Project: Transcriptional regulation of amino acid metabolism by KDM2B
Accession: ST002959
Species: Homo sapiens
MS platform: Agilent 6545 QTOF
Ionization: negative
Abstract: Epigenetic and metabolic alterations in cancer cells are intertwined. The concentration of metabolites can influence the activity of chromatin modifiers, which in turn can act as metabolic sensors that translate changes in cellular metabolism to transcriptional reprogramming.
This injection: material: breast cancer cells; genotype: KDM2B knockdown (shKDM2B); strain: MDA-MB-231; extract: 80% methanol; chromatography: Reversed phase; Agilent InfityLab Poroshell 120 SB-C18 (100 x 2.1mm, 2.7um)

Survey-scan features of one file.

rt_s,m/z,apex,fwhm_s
445,316.1872,4.1e4,4
445,287.1135,7.4e4,32
446,144.9907,9.6e4,9
446,239.0923,4.5e4,21
447,160.8408,2.0e5,159
448,581.7370,9.9e4,4
448,142.9893,3.8e4,4
449,546.2198,9.5e4,4
449,231.0869,4.5e4,8
449,131.0702,1.5e5,5
449,358.1983,6.8e4,4
449,716.8118,4.8e4,4
450,92.9265,5.5e4,7
450,98.9476,4.7e4,6
450,170.9862,3.9e4,44
450,421.1375,1.4e5,4
451,339.1018,3.8e4,3
451,375.1655,9.4e4,12
451,172.0970,6.1e4,4
451,99.0073,4.6e4,7
453,277.1558,2.0e5,4
453,254.0218,1.6e5,4
453,131.0335,7.0e4,8
453,435.2243,6.8e4,4
454,590.7675,5.6e4,5
456,187.0600,6.2e4,7
456,257.0056,4.1e4,6
457,334.1772,7.9e4,4
457,451.2204,3.4e4,5
458,780.8503,1.0e5,4
458,231.0499,6.1e4,16
458,248.0244,8.5e4,81
460,351.1021,2.3e5,4
460,481.2131,1.2e5,4
460,236.0381,6.9e4,4
460,93.0065,4.6e4,7
461,392.1826,3.4e5,4
461,171.0652,7.5e4,8
461,289.0115,4.2e4,25
461,484.2409,3.6e4,4
462,159.0652,2.1e5,5
462,192.0657,1.3e5,4
462,127.0751,6.1e4,8
463,207.0288,5.2e4,136
464,586.2515,1.4e5,4
464,291.0073,1.3e5,29
464,131.0702,9.6e4,2
464,231.0866,7.9e4,5
464,339.1019,6.9e4,4
465,247.1183,3.8e4,11
465,373.2088,9.9e4,4
465,277.0496,8.5e4,58
465,275.0576,7.4e4,68
465,192.9884,4.3e4,31
466,203.0339,1.1e5,160
466,188.0217,4.9e4,176
466,206.0324,3.9e4,154
467,522.2387,2.2e5,4
467,379.0972,1.7e5,4
467,401.0786,1.3e5,5
467,417.0440,1.1e5,5
467,248.0411,1.1e5,9
467,396.0864,9.0e4,4
467,1094.5849,3.9e4,2
467,950.5388,1.1e5,5
467,172.0969,9.0e4,5
467,431.0702,8.7e4,4
467,391.0506,8.0e4,5
467,433.0170,7.3e4,5
467,973.5420,6.3e4,4
467,439.1161,5.3e4,4
467,927.5337,4.3e4,4
467,598.3579,4.0e4,4
467,689.1731,3.8e4,4
467,271.1185,3.8e4,13
468,207.0116,2.0e5,6
468,226.9942,1.4e5,206
468,193.0497,9.6e4,5
468,202.0375,8.3e4,155
468,426.1892,5.7e4,4
469,273.0982,1.9e5,21
469,739.3515,9.9e4,3
469,285.0006,6.9e4,178
469,815.3788,4.4e4,4
469,451.2567,7.1e4,4
469,131.0123,7.0e4,4
469,92.9942,5.6e4,28
469,271.0210,3.7e4,6
470,441.2277,3.1e5,4
470,473.2385,5.4e4,4
470,99.0073,4.7e4,12
470,126.9999,3.5e4,49
472,275.1039,2.1e5,4
472,165.0545,1.1e5,4
472,329.1600,4.9e4,8
472,171.0652,4.1e4,6
472,321.0567,3.7e4,17
473,197.8070,6.6e4,34
473,195.8100,5.9e4,35
473,168.8351,4.4e4,104
474,301.1291,4.5e4,138
474,313.1329,1.2e5,4
474,170.8321,6.4e4,143
475,488.2275,5.5e4,6
475,345.1435,3.7e4,3
475,159.0069,9.9e4,14
475,696.8510,3.8e4,4
476,131.0122,7.8e4,3
476,801.3782,6.0e4,3
476,99.0073,4.4e4,3
477,229.1077,1.0e5,19
479,163.0410,4.9e4,6
479,143.0700,4.3e4,14
480,130.9913,7.9e4,16
481,186.1125,2.3e5,5
481,295.0758,1.1e5,4
481,392.1659,3.1e5,4
481,170.0269,5.4e4,5
482,131.0123,7.6e4,4
482,333.1194,7.0e4,5
482,542.7351,4.8e4,4
483,380.1653,4.2e4,4
483,182.9875,6.7e4,189
484,686.2814,3.9e4,5
485,846.3742,1.2e5,3
487,223.0191,1.1e5,80
487,188.9971,5.3e4,7
487,98.9476,4.4e4,15
488,206.0816,5.7e4,4
488,597.3318,5.2e4,4
489,179.0341,7.2e4,14
490,184.0970,4.7e4,4
491,247.1183,1.9e5,9
491,473.2261,1.4e5,4
491,479.1968,1.2e5,4
491,340.2245,7.1e4,4
492,210.9990,8.2e4,152
492,527.2150,1.7e5,5
494,449.2405,1.5e5,4
494,158.9774,1.0e5,13
494,99.0073,4.4e4,14
494,189.0181,5.6e4,7
494,302.9915,3.6e4,12
495,321.0567,4.0e4,14
496,346.1810,1.1e5,4
497,199.0969,1.2e5,20
497,714.4059,3.9e4,4
497,311.1399,1.2e5,4
498,164.0344,8.3e4,4
498,143.0700,4.7e4,15
498,362.2088,4.0e4,4
498,1115.5857,3.7e4,4
498,196.0246,4.5e4,5
498,206.9881,3.6e4,2
501,144.0444,7.1e4,5
501,223.0244,2.5e5,4
501,323.0702,1.1e5,28
501,189.0181,5.3e4,8
503,236.9986,3.9e4,52
503,321.0183,3.5e4,13
504,871.3004,4.6e4,6
505,682.7728,1.9e5,5
505,174.0231,9.4e4,79
506,142.9894,4.7e4,16
506,400.1184,3.5e4,4
506,1007.0788,3.5e4,5
507,371.0589,1.7e5,6
507,257.1029,1.3e5,14
507,273.1345,9.2e4,27
507,131.0123,9.0e4,28
507,188.9970,4.7e4,24
507,321.0567,4.4e4,8
507,197.0812,3.8e4,6
507,1013.3937,4.1e4,5
509,98.9476,4.4e4,6
510,214.0715,2.0e5,5
510,458.1068,1.3e5,5
510,776.8117,6.2e4,4
513,393.1917,5.6e4,4
514,321.0180,4.2e4,6
514,180.9880,1.2e5,132
515,98.9476,3.9e4,6
516,469.2673,1.3e5,4
516,359.1713,4.6e4,13
516,573.1164,1.9e5,5
516,267.0099,5.6e4,151
518,157.0860,6.1e4,8
518,244.9849,1.8e5,123
518,257.0055,6.0e4,9
518,99.0073,3.8e4,3
519,792.8765,7.4e4,4
520,143.0700,5.4e4,10
520,127.0751,2.8e5,5
520,347.1346,1.6e5,4
520,348.1929,1.5e5,4
520,201.0219,1.1e5,5
521,333.0182,6.3e4,36
522,202.0375,7.7e4,129
522,342.2394,4.7e4,4
522,98.9476,3.8e4,3
